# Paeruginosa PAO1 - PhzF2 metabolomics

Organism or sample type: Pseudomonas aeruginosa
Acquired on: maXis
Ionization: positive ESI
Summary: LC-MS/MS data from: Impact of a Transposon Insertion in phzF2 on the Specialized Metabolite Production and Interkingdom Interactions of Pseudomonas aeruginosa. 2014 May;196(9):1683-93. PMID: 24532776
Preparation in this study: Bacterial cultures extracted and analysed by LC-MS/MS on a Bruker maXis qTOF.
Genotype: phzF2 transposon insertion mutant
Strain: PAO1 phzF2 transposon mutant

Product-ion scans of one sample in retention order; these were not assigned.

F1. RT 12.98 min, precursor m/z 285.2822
269.118 6
248.098 6
238.081 7
182.162 7
165.059 6
159.083 7
153.058 18
153.041 12
152.058 100
152.014 5
140.078 5
136.053 5
135.030 24
128.099 7
115.095 6
112.051 10
109.043 8
103.058 6
98.975 6
97.028 6
95.051 7

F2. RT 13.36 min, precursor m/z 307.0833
272.878 4
269.099 4
268.095 4
250.092 4
247.057 4
230.864 4
223.135 3
201.130 4
192.150 5
189.036 3
186.881 3
186.028 4
180.113 3
158.119 4
158.097 6
153.056 4
152.057 100
151.967 3
147.112 4
137.063 9
136.063 80
136.029 4
135.031 20
119.037 4
110.036 7
103.040 3
99.094 3
97.027 11

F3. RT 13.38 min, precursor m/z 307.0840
302.065 2
287.105 2
268.111 3
259.082 3
253.101 3
250.094 4
242.023 2
224.108 3
210.054 2
193.028 2
178.066 3
160.066 2
158.122 2
154.047 3
153.056 15
152.057 100
151.980 2
137.064 3
136.062 90
135.030 9
120.082 4
119.037 5
115.049 2
113.110 2
110.039 5
105.031 2
97.029 16
61.924 2

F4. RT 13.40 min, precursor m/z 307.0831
288.197 2
250.091 2
223.144 2
187.044 2
177.014 3
176.121 2
163.039 2
153.059 5
152.058 100
137.065 3
136.063 74
136.032 3
135.030 12
130.049 2
119.041 2
110.033 2
109.053 2
107.050 2
97.031 6

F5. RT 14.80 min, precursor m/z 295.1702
234.159 5
232.128 5
229.138 5
219.888 5
215.030 5
206.092 6
172.062 6
164.094 28
158.063 5
150.056 6
148.044 5
147.114 6
136.063 100
136.025 5
135.865 6
134.070 5
132.043 5
131.046 5
120.082 8
119.038 9
117.995 5
117.961 5
115.965 18
112.078 7
110.074 5
97.029 5
95.060 6
94.047 6

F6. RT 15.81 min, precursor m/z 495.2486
337.113 6
324.142 6
314.164 6
287.107 6
268.166 7
264.147 6
259.115 100
246.188 6
244.174 8
242.167 7
241.157 10
240.130 7
233.113 9
229.163 6
217.117 6
216.120 6
213.159 12
209.091 7
207.089 6
203.104 9
186.125 6
171.151 6
158.089 7
150.094 8
129.046 9
116.077 6
114.091 13
110.070 8

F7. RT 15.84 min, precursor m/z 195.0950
195.092 100
180.069 7
179.074 5
178.064 21
168.077 7
167.081 8
154.072 7
117.045 7
95.074 7

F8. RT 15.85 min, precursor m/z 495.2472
451.197 7
335.109 5
328.150 5
325.985 6
321.852 5
280.046 5
260.119 10
259.115 100
249.162 7
237.041 5
233.111 9
227.106 5
216.122 10
213.161 11
199.167 5
198.113 7
187.114 5
185.164 5
184.073 5
181.106 5
175.080 5
171.151 11
168.111 5
166.060 5
151.098 5
130.049 4
124.041 5
114.092 16

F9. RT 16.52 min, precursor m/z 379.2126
297.183 5
260.172 6
259.166 6
249.160 6
234.134 5
218.129 6
217.157 4
217.103 5
216.125 26
213.160 7
211.112 4
198.112 15
182.122 4
177.088 4
171.146 6
162.089 4
160.096 6
156.066 5
151.095 5
150.091 10
138.091 6
132.112 4
132.084 4
120.079 8
118.088 4
115.093 9
114.092 100
109.031 5

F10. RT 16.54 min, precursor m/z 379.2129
295.167 10
281.105 4
271.118 4
268.205 5
266.066 5
259.168 8
234.128 5
223.171 4
217.152 8
216.124 20
213.156 6
198.113 19
196.090 7
191.084 4
180.104 9
171.152 7
170.808 5
156.066 5
150.091 17
138.090 11
138.053 7
127.043 6
124.076 4
120.081 10
118.087 8
115.096 8
114.092 100
109.028 4

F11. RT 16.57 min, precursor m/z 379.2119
295.163 11
259.162 12
244.119 6
244.093 8
234.128 7
233.126 5
217.156 16
217.124 13
216.123 28
199.122 8
198.115 22
180.103 6
175.087 6
169.166 5
166.088 7
160.096 8
150.093 17
147.044 6
138.093 5
129.105 9
127.036 7
120.081 8
118.086 5
116.095 6
115.095 7
114.092 100
109.029 11
94.065 5

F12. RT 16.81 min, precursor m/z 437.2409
437.235 100
351.103 7
346.180 8
344.129 8
340.235 7
326.214 9
311.137 7
300.156 7
297.129 7
270.133 7
262.978 8
262.144 7
259.152 8
259.118 7
238.156 7
237.101 8
229.158 13
219.151 7
208.956 7
188.071 8
184.115 7
175.107 8
170.081 8
163.983 8
137.082 8
129.102 7
117.055 7
110.066 7

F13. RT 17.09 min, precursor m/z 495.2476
453.133 7
442.178 8
435.227 7
429.699 8
383.139 8
325.073 7
313.689 8
299.103 8
290.155 9
274.115 7
260.120 8
259.116 100
255.176 10
255.049 7
234.129 8
227.177 22
225.102 7
215.100 7
213.089 7
187.065 7
185.161 8
179.118 8
159.096 7
134.050 7
128.107 16
128.070 7
115.053 7
94.064 8

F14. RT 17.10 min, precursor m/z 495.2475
464.080 6
403.198 7
393.188 8
392.144 7
389.137 6
320.120 6
316.134 7
310.118 7
279.162 10
279.122 6
263.175 7
260.120 13
259.115 100
255.144 7
250.035 7
238.945 7
235.140 7
205.094 7
185.165 12
171.076 7
170.066 7
156.103 6
134.061 6
130.065 7
128.109 6
127.042 7
112.078 10
111.070 7

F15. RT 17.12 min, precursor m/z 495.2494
495.252 6
491.207 6
442.861 5
410.296 5
403.202 5
291.912 5
274.148 5
261.120 7
260.121 14
259.118 100
248.147 11
244.118 5
229.163 5
229.061 5
227.180 6
218.097 5
195.116 5
185.167 8
173.130 6
169.139 5
144.084 6
143.036 6
136.079 5
129.114 6
128.111 6
125.073 5
110.075 9
97.032 5

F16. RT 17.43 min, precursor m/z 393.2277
368.198 5
339.197 5
331.124 5
311.193 7
309.182 9
298.189 4
279.165 5
273.189 8
230.138 18
228.065 5
227.176 6
212.125 11
210.018 5
208.089 4
201.107 4
194.114 4
189.050 5
184.078 4
164.019 4
160.097 12
145.048 5
137.082 5
129.110 22
128.107 100
127.039 5
120.080 5
112.078 6
112.042 6

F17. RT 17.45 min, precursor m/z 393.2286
309.183 32
291.152 6
273.187 9
269.131 6
263.169 9
231.166 8
230.139 26
227.175 6
226.112 6
214.107 10
212.132 12
194.116 7
190.093 10
164.109 8
150.091 17
145.059 6
144.067 11
143.116 9
139.057 6
130.062 5
129.111 9
128.108 100
125.048 6
123.067 6
120.084 6
118.089 7
104.059 6
91.056 5

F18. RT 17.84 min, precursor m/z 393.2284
309.181 6
297.150 4
280.149 4
273.182 7
232.174 4
231.177 5
230.139 20
216.126 5
212.130 11
199.023 4
196.098 4
194.121 6
180.105 4
180.064 4
167.135 4
161.118 4
160.096 5
150.089 6
130.106 4
129.113 16
128.107 100
127.039 3
115.094 5
114.092 40
110.095 5
107.864 4
100.115 8
96.050 4

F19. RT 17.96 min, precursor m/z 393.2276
309.178 11
281.205 6
263.053 5
255.179 5
242.159 6
231.170 7
227.177 12
216.122 30
199.116 8
187.084 5
180.098 5
158.960 6
158.052 5
151.093 12
150.090 17
149.028 5
144.065 5
143.998 5
133.103 5
132.104 10
129.058 6
127.037 5
115.091 5
114.091 100
104.986 5
99.046 6
97.034 7
96.083 9

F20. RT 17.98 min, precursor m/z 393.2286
310.189 11
309.182 18
274.191 7
231.171 9
227.176 14
217.126 11
216.124 34
212.131 10
210.119 8
204.130 7
202.129 7
199.113 8
198.112 19
178.092 7
174.114 14
174.092 7
166.065 7
151.096 7
150.091 15
149.028 7
146.062 7
132.102 19
128.107 11
127.037 10
122.093 8
120.079 11
115.093 8
114.092 100

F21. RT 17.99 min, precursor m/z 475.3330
465.267 43
405.053 59
326.100 45
317.117 45
315.102 49
310.927 55
301.146 43
283.119 47
269.157 41
263.144 100
247.103 39
245.179 41
243.111 39
241.083 39
225.075 27
223.087 43
223.067 45
199.200 41
188.076 39
184.129 51
139.052 43
129.102 35
128.045 39
122.027 41
115.087 39
114.093 43
101.075 39

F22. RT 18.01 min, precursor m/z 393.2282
311.192 5
309.182 11
279.118 6
275.170 5
273.181 13
260.091 6
240.125 7
235.107 10
231.171 14
217.127 8
216.123 19
201.123 8
199.111 5
181.170 5
181.063 6
174.113 14
160.093 5
159.058 6
156.063 7
150.092 11
146.110 5
132.101 26
128.109 6
122.095 5
115.093 13
114.091 100
112.076 5
94.066 5

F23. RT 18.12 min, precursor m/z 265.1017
248.090 28
247.085 71
247.025 16
237.101 20
236.089 18
235.082 17
224.119 16
223.089 12
220.142 17
220.095 17
219.092 12
208.101 31
207.090 17
206.083 100
166.021 17
158.059 21
123.070 21

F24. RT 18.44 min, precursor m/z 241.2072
227.187 2
204.127 2
203.129 4
202.158 3
186.126 2
186.077 2
185.120 4
184.132 2
170.925 3
167.107 2
158.152 2
158.059 2
149.098 3
148.102 2
141.149 4
140.145 24
139.112 4
125.039 2
124.120 14
123.117 100
121.101 13
112.979 2
111.114 2
101.950 2
97.971 2
97.070 2
95.085 8

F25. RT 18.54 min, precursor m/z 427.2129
344.162 7
343.163 8
329.115 6
319.093 6
265.149 7
263.075 6
246.114 6
235.125 6
227.025 6
216.123 25
209.129 8
209.103 10
208.102 10
203.103 6
198.112 12
176.126 6
166.086 12
164.100 7
158.960 9
150.095 7
138.090 5
135.055 6
120.081 14
114.092 100
110.060 6
107.050 6
105.066 6
97.028 6

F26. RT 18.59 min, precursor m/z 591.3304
539.271 7
389.237 10
384.168 7
361.233 8
354.109 8
347.232 7
307.194 7
299.159 9
269.187 19
248.151 32
241.195 9
231.112 9
230.149 10
229.153 13
227.175 10
204.102 8
203.104 100
200.178 7
199.181 9
185.164 7
183.152 9
178.082 9
177.107 7
168.139 7
166.083 9
159.088 7
156.071 9
128.103 8

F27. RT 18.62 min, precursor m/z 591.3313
481.401 7
428.249 7
383.221 8
367.139 7
361.231 12
350.224 8
343.228 9
326.214 10
325.217 13
307.204 7
300.987 7
269.186 20
248.156 8
243.109 7
241.189 23
230.136 13
221.120 9
215.138 7
213.132 7
211.152 9
203.104 100
202.939 7
200.181 7
199.192 7
185.096 8
159.113 7
128.106 19
118.049 8

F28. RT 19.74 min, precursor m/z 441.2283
388.207 5
357.178 6
321.181 9
312.186 6
276.179 5
275.171 8
274.118 4
245.124 6
230.141 18
228.104 6
218.161 5
208.096 13
184.131 4
175.130 5
166.086 12
165.110 9
162.092 9
159.115 4
158.963 5
141.099 4
134.098 4
132.107 5
130.114 5
129.110 11
128.107 100
113.073 5
103.053 4
100.110 9

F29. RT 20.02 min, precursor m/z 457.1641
457.158 100
455.183 7
384.127 12
383.120 18
381.169 6
365.103 6
359.249 5
340.134 7
339.132 6
336.201 6
322.201 5
312.179 7
277.099 6
267.115 5
226.118 5
211.034 5
201.124 6
188.067 5
159.088 6
102.053 7

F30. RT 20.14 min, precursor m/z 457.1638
457.159 100
441.149 5
439.143 4
397.155 5
384.124 3
383.123 13
366.122 3
365.106 6
343.145 5
339.138 6
222.028 6
202.992 6
172.133 5
142.121 5
130.051 5
129.071 5
124.072 5

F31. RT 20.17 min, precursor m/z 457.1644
457.159 100
455.196 7
439.157 5
415.199 5
410.864 5
383.122 8
365.112 8
339.179 6
339.129 7
320.145 5
306.131 7
244.121 5
241.086 5
225.171 6
210.160 5
207.138 6
183.073 6
178.084 7
165.062 6

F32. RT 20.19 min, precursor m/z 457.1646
457.161 100
383.126 13
366.123 6
365.111 16
339.130 5
247.010 7
226.899 6
194.123 6
184.097 7
141.019 6
130.078 8

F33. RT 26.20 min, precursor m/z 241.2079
190.033 67
185.083 65
178.124 23
172.077 29
163.077 23
160.135 33
159.067 100
119.088 28
105.033 43
97.067 23

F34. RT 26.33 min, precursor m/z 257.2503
242.153 4
214.124 4
200.104 4
199.090 5
188.067 5
186.091 60
175.062 25
173.083 5
172.075 14
172.005 5
165.059 5
162.057 22
161.180 3
159.069 100
158.059 10
153.069 4
144.079 5
144.040 13
132.084 4
130.062 4
110.889 4
96.936 5

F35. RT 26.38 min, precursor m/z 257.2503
242.157 3
214.123 3
200.107 2
186.092 35
184.076 4
176.070 2
175.064 6
173.083 5
172.076 21
162.056 19
159.068 100
158.060 8
146.059 3
144.042 5
130.067 4
120.041 3
116.049 4

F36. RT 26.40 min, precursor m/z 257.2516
242.154 3
214.124 3
200.109 6
186.091 34
176.072 4
175.062 7
173.085 3
172.076 22
162.055 23
159.068 100
158.060 11
144.045 5
130.065 8
120.046 5
116.049 2

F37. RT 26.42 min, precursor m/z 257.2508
242.157 4
228.137 3
214.121 8
200.109 4
186.093 39
184.077 3
176.071 3
175.064 6
173.085 3
172.077 25
162.056 24
159.069 100
158.060 10
144.045 8
130.066 2
120.044 2
116.050 3

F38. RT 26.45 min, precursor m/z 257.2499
214.124 6
200.107 7
186.092 38
176.072 4
175.064 8
173.085 7
172.076 24
162.055 24
159.069 100
158.060 13
145.051 3
144.044 11
130.066 5
120.045 3
116.051 4

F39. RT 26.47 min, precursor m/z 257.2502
242.155 3
228.142 3
214.123 7
200.108 6
198.086 3
186.091 38
175.063 8
173.083 6
172.075 21
162.056 22
160.076 4
159.068 100
158.060 11
144.047 6
130.065 5
120.042 4
117.055 4

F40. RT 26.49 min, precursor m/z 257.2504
228.139 3
214.121 13
200.108 4
188.071 4
186.092 24
184.082 4
178.076 2
176.071 9
175.062 6
173.084 3
172.854 2
172.076 28
162.056 26
160.074 3
159.068 100
159.016 2
158.059 10
156.078 3
144.046 5
132.088 2
130.066 4
125.070 2
120.044 6
118.064 2
117.959 3
117.062 2
116.053 2
63.050 3

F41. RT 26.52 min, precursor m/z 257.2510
242.149 7
214.121 7
200.107 5
186.093 16
175.061 12
172.075 43
162.054 11
160.078 7
159.068 100
158.060 9
143.073 8
139.075 8
135.118 9
130.065 10

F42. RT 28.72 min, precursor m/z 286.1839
268.163 42
254.148 44
245.057 42
240.139 47
230.121 56
226.125 51
212.112 36
199.102 36
198.091 42
186.087 42
185.080 69
184.071 47
172.082 49
159.065 100
153.050 44
146.059 40
133.112 44

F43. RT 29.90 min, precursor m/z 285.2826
270.185 7
242.154 2
228.139 2
214.123 5
200.106 4
188.073 3
186.091 20
185.082 3
176.072 2
175.065 5
173.084 4
172.074 28
162.055 25
159.068 100
158.060 9
144.045 8
130.067 5
120.046 2
116.053 3

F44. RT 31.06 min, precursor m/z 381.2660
381.264 88
363.249 5
326.028 6
322.309 5
278.963 6
271.931 6
175.078 5
173.080 21
172.071 10
171.064 100
106.953 5

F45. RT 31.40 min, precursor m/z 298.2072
243.162 7
228.142 7
214.126 9
199.097 7
198.156 6
198.091 6
197.154 39
196.919 5
186.094 15
185.087 6
184.075 9
174.091 6
173.084 22
172.076 100
162.857 5
160.072 6
159.068 98
146.066 6
130.064 4
126.053 4
119.084 4
113.058 4
109.063 4
107.089 4
102.056 31
99.043 8
98.059 4
95.087 8

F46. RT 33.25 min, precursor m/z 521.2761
395.663 8
386.971 8
381.170 5
380.170 20
379.170 100
353.146 8
352.142 27
351.341 8
351.141 91
351.051 9
252.875 8
248.086 8
233.113 6
205.086 12
149.013 12
104.990 15

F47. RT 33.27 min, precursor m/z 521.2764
504.336 4
381.177 6
380.172 23
379.215 5
379.171 65
353.144 7
352.141 13
351.141 100
333.121 5
233.115 5
205.082 9
184.075 5
165.129 5
149.098 6
149.019 4
104.990 13

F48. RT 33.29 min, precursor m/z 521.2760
521.275 5
386.226 4
383.265 4
381.180 3
380.176 4
379.173 56
367.159 4
352.144 38
351.820 6
351.140 100
338.240 4
285.285 4
233.120 4
216.103 5
205.087 4
187.072 3
184.074 4
168.922 4
149.020 4
148.093 4
132.091 5

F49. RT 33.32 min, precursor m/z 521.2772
521.284 3
489.226 5
381.173 8
380.177 9
379.169 41
369.154 9
353.142 4
352.146 18
351.140 100
265.105 5
247.090 6
233.108 4
215.103 7
205.081 12
187.073 12
149.021 12
104.995 7

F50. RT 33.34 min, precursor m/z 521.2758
521.270 5
519.294 5
384.952 5
380.173 6
379.168 35
353.131 4
352.145 25
351.141 100
233.117 5
206.081 5
205.083 10
191.181 6
187.069 5
171.096 6
149.021 5
104.992 9
50.079 6

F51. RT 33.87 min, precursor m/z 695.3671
543.240 4
527.236 8
526.230 24
525.229 100
525.086 6
422.871 6
385.219 4
288.918 6
270.142 6
